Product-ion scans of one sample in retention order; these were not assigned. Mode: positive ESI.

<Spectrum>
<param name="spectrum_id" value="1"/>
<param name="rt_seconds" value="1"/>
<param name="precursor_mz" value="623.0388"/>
<m_z>393.971 413.979 415.973 455.987 475.994 477.990 540.007 541.009 558.018 623.031</m_z>
<I>12.7 7.2 10.4 15.2 13.3 30.0 78.2 9.0 27.2 100.0</I>
</Spectrum>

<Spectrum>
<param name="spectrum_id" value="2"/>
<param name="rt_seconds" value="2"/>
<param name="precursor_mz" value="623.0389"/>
<m_z>393.973 413.979 415.974 455.988 475.995 477.990 540.006 541.012 558.017 623.032</m_z>
<I>15.5 9.7 9.4 15.8 19.0 28.7 78.2 10.2 30.0 100.0</I>
</Spectrum>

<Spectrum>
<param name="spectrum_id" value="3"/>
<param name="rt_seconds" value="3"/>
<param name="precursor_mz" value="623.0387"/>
<m_z>393.973 413.979 415.974 455.988 475.994 477.990 540.007 541.010 558.017 623.032</m_z>
<I>13.2 8.0 10.7 13.6 16.2 30.3 83.4 7.9 25.4 100.0</I>
</Spectrum>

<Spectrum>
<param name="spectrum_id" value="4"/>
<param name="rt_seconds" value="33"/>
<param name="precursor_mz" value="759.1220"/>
<m_z>121.066 138.092 139.096 622.029 623.032</m_z>
<I>29.9 19.0 3.1 100.0 16.7</I>
</Spectrum>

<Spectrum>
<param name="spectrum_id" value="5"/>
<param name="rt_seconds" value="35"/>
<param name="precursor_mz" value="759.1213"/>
<m_z>121.066 122.069 138.092 622.029 623.032</m_z>
<I>40.3 3.8 23.9 100.0 14.3</I>
</Spectrum>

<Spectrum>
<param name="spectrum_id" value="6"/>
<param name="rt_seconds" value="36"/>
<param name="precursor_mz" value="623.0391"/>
<m_z>393.973 413.978 415.973 455.987 475.994 477.990 540.006 541.009 558.016 623.033</m_z>
<I>16.3 10.3 9.7 13.6 18.0 33.4 82.3 10.2 30.0 100.0</I>
</Spectrum>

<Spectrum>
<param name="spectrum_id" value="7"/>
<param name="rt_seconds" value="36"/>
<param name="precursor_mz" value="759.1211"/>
<m_z>121.065 122.068 138.092 139.093 622.030 623.029 624.042</m_z>
<I>37.5 4.2 22.7 3.9 100.0 17.0 3.3</I>
</Spectrum>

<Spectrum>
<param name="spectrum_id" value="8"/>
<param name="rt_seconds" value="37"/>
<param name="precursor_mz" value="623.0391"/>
<m_z>393.972 413.978 415.973 455.988 475.994 477.990 540.006 541.012 558.017 623.032</m_z>
<I>17.3 8.8 10.1 14.0 16.2 28.6 86.3 10.3 24.6 100.0</I>
</Spectrum>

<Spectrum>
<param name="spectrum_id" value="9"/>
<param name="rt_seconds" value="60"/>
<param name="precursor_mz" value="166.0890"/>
<m_z>77.039 79.054 91.055 93.070 95.050 103.055 104.058 105.045 118.066 120.081</m_z>
<I>40.5 9.9 25.4 6.1 9.4 100.0 7.8 27.5 4.8 35.2</I>
</Spectrum>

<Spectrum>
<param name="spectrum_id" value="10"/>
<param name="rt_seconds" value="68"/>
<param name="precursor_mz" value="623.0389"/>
<m_z>393.971 413.979 415.974 455.989 475.995 477.990 540.006 541.010 558.018 623.031</m_z>
<I>17.0 9.1 8.8 13.4 18.3 30.6 86.8 10.1 27.1 100.0</I>
</Spectrum>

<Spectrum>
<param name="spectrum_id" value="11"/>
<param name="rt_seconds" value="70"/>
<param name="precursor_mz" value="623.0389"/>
<m_z>393.972 413.978 415.972 455.990 475.995 477.990 540.007 541.005 558.016 623.032</m_z>
<I>15.2 9.2 7.5 12.3 16.6 30.6 85.0 8.5 27.3 100.0</I>
</Spectrum>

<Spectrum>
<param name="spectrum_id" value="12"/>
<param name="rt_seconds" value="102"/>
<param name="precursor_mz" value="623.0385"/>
<m_z>393.971 413.975 415.973 455.988 475.994 477.990 540.006 541.007 558.017 623.030</m_z>
<I>14.7 9.0 10.7 17.5 17.0 31.6 81.3 10.0 25.0 100.0</I>
</Spectrum>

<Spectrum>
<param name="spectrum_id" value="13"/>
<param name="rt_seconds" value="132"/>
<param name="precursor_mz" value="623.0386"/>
<m_z>393.973 413.977 415.974 455.988 475.994 477.989 540.007 541.008 558.017 623.031</m_z>
<I>13.1 11.9 12.8 17.5 19.6 31.7 98.3 9.9 25.5 100.0</I>
</Spectrum>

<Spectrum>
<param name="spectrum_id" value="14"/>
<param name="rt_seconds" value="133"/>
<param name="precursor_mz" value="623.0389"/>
<m_z>393.973 413.978 415.974 455.989 475.994 477.990 540.006 541.010 558.016 623.031</m_z>
<I>16.8 8.8 13.9 14.1 14.2 38.5 86.5 9.3 26.4 100.0</I>
</Spectrum>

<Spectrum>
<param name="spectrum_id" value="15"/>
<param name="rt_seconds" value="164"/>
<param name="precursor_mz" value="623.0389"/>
<m_z>393.971 413.977 415.979 455.988 475.993 477.990 540.007 541.010 558.016 623.031</m_z>
<I>11.0 9.8 9.3 14.3 17.2 28.6 87.2 8.9 28.8 100.0</I>
</Spectrum>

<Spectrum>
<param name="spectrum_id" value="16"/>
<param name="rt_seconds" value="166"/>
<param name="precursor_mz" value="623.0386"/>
<m_z>393.972 413.978 415.971 455.990 475.993 477.991 540.007 541.012 558.017 623.032</m_z>
<I>12.1 8.9 9.9 11.0 16.3 30.7 77.6 7.1 27.5 100.0</I>
</Spectrum>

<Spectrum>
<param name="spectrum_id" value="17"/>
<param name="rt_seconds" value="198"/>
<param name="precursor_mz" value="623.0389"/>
<m_z>393.971 413.977 415.973 455.987 475.995 477.990 540.007 541.009 558.018 623.032</m_z>
<I>18.9 10.4 14.3 13.4 18.2 32.0 86.5 9.7 30.9 100.0</I>
</Spectrum>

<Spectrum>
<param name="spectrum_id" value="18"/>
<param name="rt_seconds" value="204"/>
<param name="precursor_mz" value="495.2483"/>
<m_z>86.096 120.081 437.236 445.179 495.242</m_z>
<I>6.2 4.6 35.8 6.3 100.0</I>
</Spectrum>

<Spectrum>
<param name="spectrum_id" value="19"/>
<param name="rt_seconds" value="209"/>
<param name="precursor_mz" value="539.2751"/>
<m_z>120.082 217.125 235.075 249.121 481.268 537.192 539.269</m_z>
<I>4.9 3.4 3.3 3.7 17.8 3.3 100.0</I>
</Spectrum>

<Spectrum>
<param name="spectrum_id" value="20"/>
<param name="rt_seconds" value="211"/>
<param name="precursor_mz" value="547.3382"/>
<m_z>86.098 89.060 133.087 134.090 175.097 177.113 181.064 200.080 302.083 313.159</m_z>
<I>12.1 100.0 78.2 6.3 5.3 20.8 8.4 7.6 9.9 8.2</I>
</Spectrum>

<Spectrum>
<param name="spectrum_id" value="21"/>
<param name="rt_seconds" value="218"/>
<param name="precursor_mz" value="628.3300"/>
<m_z>245.115 309.164 624.012 625.029 626.061 628.326</m_z>
<I>11.0 7.5 6.9 8.3 6.8 100.0</I>
</Spectrum>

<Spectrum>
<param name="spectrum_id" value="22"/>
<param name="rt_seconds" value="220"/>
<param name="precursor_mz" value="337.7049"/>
<m_z>89.060 120.082 133.091 177.110 195.118 197.124 233.064 251.082 315.151 335.185</m_z>
<I>45.6 100.0 31.4 57.1 24.6 23.4 24.6 56.0 68.6 23.4</I>
</Spectrum>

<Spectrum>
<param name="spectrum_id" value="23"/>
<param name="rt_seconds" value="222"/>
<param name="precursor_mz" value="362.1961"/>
<m_z>86.096 89.064 103.039 105.082 133.091 177.115 230.280 359.684 360.182 362.193</m_z>
<I>5.5 7.1 5.7 5.4 7.7 5.8 5.1 17.6 12.7 100.0</I>
</Spectrum>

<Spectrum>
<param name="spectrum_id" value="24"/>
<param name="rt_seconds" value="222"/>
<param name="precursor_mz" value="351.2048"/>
<m_z>89.061 112.088 120.079 133.086 157.134 177.112 223.088 287.149 293.143 295.148</m_z>
<I>90.9 15.2 25.4 100.0 31.5 25.0 35.6 18.3 27.0 16.7</I>
</Spectrum>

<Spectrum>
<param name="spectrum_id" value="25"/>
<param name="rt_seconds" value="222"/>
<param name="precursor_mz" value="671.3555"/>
<m_z>70.069 413.229 415.271 671.347</m_z>
<I>5.2 3.7 3.8 100.0</I>
</Spectrum>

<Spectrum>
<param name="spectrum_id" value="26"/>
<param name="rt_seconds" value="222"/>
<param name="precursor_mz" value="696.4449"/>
<m_z>87.045 89.060 90.063 133.086 177.113 221.138 265.164 309.189 679.413 680.417</m_z>
<I>8.2 62.9 9.0 100.0 34.9 14.1 7.5 8.3 12.4 9.7</I>
</Spectrum>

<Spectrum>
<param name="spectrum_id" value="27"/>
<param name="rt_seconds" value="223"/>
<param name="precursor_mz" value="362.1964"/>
<m_z>120.085 129.103 133.085 144.077 173.134 177.112 277.109 337.673 359.687 362.192</m_z>
<I>4.6 12.4 13.1 8.1 5.7 7.5 4.6 4.9 10.5 100.0</I>
</Spectrum>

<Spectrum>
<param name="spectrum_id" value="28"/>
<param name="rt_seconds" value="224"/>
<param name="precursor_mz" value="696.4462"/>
<m_z>89.061 131.072 133.086 134.089 161.118 175.102 177.116 265.163 679.402</m_z>
<I>67.9 10.0 100.0 8.3 4.8 5.3 40.5 5.8 17.1</I>
</Spectrum>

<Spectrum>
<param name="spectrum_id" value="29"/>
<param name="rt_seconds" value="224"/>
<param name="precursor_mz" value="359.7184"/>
<m_z>86.096 89.061 133.085 145.017 165.128 177.112 233.073 259.012 262.127</m_z>
<I>76.6 91.9 73.0 54.0 69.4 92.8 55.0 51.3 100.0</I>
</Spectrum>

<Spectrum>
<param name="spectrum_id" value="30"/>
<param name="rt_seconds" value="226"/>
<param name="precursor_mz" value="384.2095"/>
<m_z>86.097 89.061 133.086 166.091 177.112 195.086 203.000 381.703 382.199 384.206</m_z>
<I>2.0 7.1 8.8 2.1 3.5 1.9 2.0 13.5 3.7 100.0</I>
</Spectrum>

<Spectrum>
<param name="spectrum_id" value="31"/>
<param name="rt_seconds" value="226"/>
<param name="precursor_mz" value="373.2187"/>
<m_z>86.096 89.060 123.043 133.085 144.078 177.112 181.027 221.140</m_z>
<I>24.8 100.0 20.1 97.3 74.5 72.1 21.1 20.1</I>
</Spectrum>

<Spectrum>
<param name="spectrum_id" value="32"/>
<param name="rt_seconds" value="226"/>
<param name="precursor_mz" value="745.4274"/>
<m_z>89.060 745.420</m_z>
<I>1.3 100.0</I>
</Spectrum>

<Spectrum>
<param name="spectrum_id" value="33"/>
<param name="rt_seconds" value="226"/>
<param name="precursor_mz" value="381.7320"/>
<m_z>89.059 120.085 133.085 176.106 177.110 218.096 251.086 275.158 323.096</m_z>
<I>37.1 29.6 100.0 26.6 26.2 41.8 25.3 24.0 24.9</I>
</Spectrum>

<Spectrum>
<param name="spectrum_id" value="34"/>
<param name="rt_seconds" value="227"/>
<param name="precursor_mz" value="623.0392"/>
<m_z>393.971 413.977 415.976 455.989 475.994 477.989 540.007 541.011 558.017 623.032</m_z>
<I>12.5 9.0 9.5 15.5 14.4 30.8 80.4 8.3 24.7 100.0</I>
</Spectrum>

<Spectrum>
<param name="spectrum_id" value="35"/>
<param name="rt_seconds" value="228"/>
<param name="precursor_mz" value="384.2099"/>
<m_z>80.948 89.059 120.080 133.085</m_z>
<I>34.7 44.9 49.7 100.0</I>
</Spectrum>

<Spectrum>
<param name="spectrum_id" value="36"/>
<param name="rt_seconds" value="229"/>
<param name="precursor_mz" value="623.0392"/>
<m_z>393.971 413.978 415.974 455.988 475.994 477.991 540.006 541.007 558.017 623.032</m_z>
<I>16.7 8.9 13.4 13.2 16.6 31.5 82.8 9.9 29.8 100.0</I>
</Spectrum>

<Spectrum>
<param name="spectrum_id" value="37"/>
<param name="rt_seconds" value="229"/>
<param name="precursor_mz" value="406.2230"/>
<m_z>89.061 133.086 144.076 166.090 177.112 219.114 381.690 403.209 403.711 406.217</m_z>
<I>4.1 2.0 7.5 3.4 3.6 2.0 1.9 1.9 7.9 100.0</I>
</Spectrum>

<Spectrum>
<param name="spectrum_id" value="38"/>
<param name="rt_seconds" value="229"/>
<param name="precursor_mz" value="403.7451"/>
<m_z>89.061 133.088 144.078 177.114 187.097 274.127</m_z>
<I>83.9 100.0 46.6 54.7 26.9 29.1</I>
</Spectrum>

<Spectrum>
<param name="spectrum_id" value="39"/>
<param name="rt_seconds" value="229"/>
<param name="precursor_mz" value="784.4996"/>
<m_z>89.059 133.087 221.142 768.475 784.492</m_z>
<I>27.9 100.0 17.6 18.9 39.7</I>
</Spectrum>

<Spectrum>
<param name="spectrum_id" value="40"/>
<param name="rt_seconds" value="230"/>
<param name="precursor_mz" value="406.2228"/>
<m_z>89.061 97.063 115.051 177.113 262.130 403.206 403.708 404.211 404.708 406.217</m_z>
<I>11.5 3.6 7.3 7.5 4.1 4.6 10.9 7.4 6.5 100.0</I>
</Spectrum>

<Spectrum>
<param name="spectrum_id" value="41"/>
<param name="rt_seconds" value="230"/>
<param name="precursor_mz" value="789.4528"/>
<m_z>573.314 789.445</m_z>
<I>4.4 100.0</I>
</Spectrum>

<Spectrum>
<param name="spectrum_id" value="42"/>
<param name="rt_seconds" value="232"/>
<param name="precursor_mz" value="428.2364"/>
<m_z>89.061 133.087 144.077 177.113 218.102 303.134 425.225 425.719 426.245 428.231</m_z>
<I>8.4 4.9 5.5 3.7 3.0 2.3 5.2 3.9 2.5 100.0</I>
</Spectrum>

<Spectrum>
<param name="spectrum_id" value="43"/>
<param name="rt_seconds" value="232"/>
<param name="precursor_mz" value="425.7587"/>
<m_z>89.061 133.087 144.077 166.093 177.113 181.056 210.113 303.139 303.174 391.156</m_z>
<I>48.7 100.0 23.2 42.6 27.8 24.7 39.6 47.9 31.6 31.9</I>
</Spectrum>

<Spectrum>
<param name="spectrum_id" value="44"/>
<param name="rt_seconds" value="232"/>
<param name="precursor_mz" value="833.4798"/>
<m_z>133.087 833.473</m_z>
<I>5.4 100.0</I>
</Spectrum>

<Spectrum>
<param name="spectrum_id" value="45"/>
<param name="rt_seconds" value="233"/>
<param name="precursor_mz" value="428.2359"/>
<m_z>89.061 133.087 140.073 177.114 210.113 211.120 218.100 283.183 425.723 428.231</m_z>
<I>21.3 7.9 6.5 7.0 22.9 6.1 6.5 6.6 18.2 100.0</I>
</Spectrum>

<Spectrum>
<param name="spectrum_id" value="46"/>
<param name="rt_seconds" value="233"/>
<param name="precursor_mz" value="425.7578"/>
<m_z>80.947 89.060 120.079 133.084 210.118 237.114 253.078 423.236</m_z>
<I>29.0 35.9 27.2 41.9 100.0 28.1 28.6 28.6</I>
</Spectrum>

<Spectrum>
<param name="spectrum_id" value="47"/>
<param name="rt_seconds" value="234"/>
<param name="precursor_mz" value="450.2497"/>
<m_z>89.061 101.073 133.085 177.113 178.115 447.231 447.311 448.243 448.294 450.245</m_z>
<I>4.4 3.0 4.2 3.2 2.7 9.1 4.3 3.0 2.5 100.0</I>
</Spectrum>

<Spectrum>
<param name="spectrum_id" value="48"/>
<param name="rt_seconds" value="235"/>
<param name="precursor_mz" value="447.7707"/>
<m_z>133.085 177.112 221.139 284.139 337.077 428.137</m_z>
<I>87.0 82.1 46.3 62.6 56.9 100.0</I>
</Spectrum>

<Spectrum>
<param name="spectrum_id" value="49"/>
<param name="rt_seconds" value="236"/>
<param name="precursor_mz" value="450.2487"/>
<m_z>89.060 120.080 133.089 219.114 285.110 447.240 447.295 447.741 450.244</m_z>
<I>9.6 7.3 15.0 9.2 4.3 16.0 4.9 5.5 100.0</I>
</Spectrum>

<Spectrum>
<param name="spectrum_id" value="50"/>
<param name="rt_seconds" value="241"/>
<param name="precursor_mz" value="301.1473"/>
<m_z>77.041 95.050 105.068 107.051 108.048 117.069 123.044 124.047 133.068 145.065</m_z>
<I>7.5 10.3 5.7 18.3 4.2 4.7 100.0 9.1 4.1 6.8</I>
</Spectrum>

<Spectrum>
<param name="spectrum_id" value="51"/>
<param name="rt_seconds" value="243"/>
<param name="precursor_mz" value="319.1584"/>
<m_z>95.048 107.049 121.066 123.045 124.049 133.065 137.062 145.067 173.097 273.155</m_z>
<I>8.2 25.3 5.5 100.0 12.8 6.3 5.3 10.6 13.9 4.7</I>
</Spectrum>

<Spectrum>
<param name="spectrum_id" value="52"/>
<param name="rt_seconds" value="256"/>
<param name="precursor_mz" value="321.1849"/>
<m_z>83.087 108.081 126.093 134.059 136.076 150.092 151.096 168.103 178.086 253.099</m_z>
<I>17.2 100.0 20.0 12.0 85.7 78.1 10.0 25.2 11.5 4.9</I>
</Spectrum>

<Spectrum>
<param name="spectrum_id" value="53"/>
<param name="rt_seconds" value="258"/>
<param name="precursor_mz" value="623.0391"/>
<m_z>393.973 413.975 415.973 455.988 475.993 477.991 540.006 541.010 558.017 623.031</m_z>
<I>11.8 8.9 8.9 10.0 16.9 27.6 74.1 10.6 25.3 100.0</I>
</Spectrum>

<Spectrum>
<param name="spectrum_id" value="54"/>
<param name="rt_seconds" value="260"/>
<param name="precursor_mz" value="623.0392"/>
<m_z>331.957 393.971 413.976 455.989 475.995 477.990 540.007 541.011 558.018 623.033</m_z>
<I>8.4 14.6 8.6 14.0 21.2 34.9 100.0 11.8 30.9 98.7</I>
</Spectrum>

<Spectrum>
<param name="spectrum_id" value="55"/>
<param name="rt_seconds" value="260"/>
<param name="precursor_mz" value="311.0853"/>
<m_z>92.050 108.045 127.051 141.053 154.060 156.012 156.078 157.083 173.059 311.082</m_z>
<I>48.5 44.0 8.4 9.2 10.9 22.1 100.0 11.9 13.2 8.1</I>
</Spectrum>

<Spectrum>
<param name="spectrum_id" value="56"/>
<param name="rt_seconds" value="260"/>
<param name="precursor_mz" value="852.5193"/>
<m_z>623.312 831.617 852.509</m_z>
<I>4.7 5.3 100.0</I>
</Spectrum>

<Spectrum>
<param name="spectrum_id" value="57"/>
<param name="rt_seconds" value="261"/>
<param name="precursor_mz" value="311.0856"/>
<m_z>92.050 108.045 125.059 141.053 154.062 156.012 156.077 173.061 218.021 311.084</m_z>
<I>57.6 71.7 9.9 13.2 23.3 19.4 100.0 11.0 8.1 8.2</I>
</Spectrum>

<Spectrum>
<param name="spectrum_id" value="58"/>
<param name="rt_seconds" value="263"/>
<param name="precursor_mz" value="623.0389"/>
<m_z>344.176 455.988 468.250 469.253 475.993 477.991 540.008 558.018 593.332 623.032</m_z>
<I>24.0 14.5 65.1 19.5 19.3 37.6 85.9 31.0 47.7 100.0</I>
</Spectrum>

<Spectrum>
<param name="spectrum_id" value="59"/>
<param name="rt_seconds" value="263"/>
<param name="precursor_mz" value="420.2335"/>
<m_z>86.098 206.086 207.093 208.101 235.124 236.132 249.141 277.141 295.145 296.151</m_z>
<I>4.0 4.3 17.4 4.0 9.7 7.5 4.6 4.2 100.0 24.9</I>
</Spectrum>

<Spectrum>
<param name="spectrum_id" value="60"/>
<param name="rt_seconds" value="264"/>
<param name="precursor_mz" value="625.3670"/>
<m_z>344.173 468.250 469.253 477.987 540.006 558.018 593.334 594.335 622.029 623.032</m_z>
<I>11.0 28.2 10.6 5.7 16.3 5.1 22.5 7.8 100.0 26.5</I>
</Spectrum>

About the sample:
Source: Homo sapiens
MS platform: maXis
Study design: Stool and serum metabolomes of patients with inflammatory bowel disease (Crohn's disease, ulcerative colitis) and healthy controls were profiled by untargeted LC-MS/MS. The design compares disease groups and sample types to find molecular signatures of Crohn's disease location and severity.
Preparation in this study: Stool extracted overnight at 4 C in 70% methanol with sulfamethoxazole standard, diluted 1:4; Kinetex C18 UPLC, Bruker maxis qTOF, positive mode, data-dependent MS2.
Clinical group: Crohn's disease
Material: feces
Data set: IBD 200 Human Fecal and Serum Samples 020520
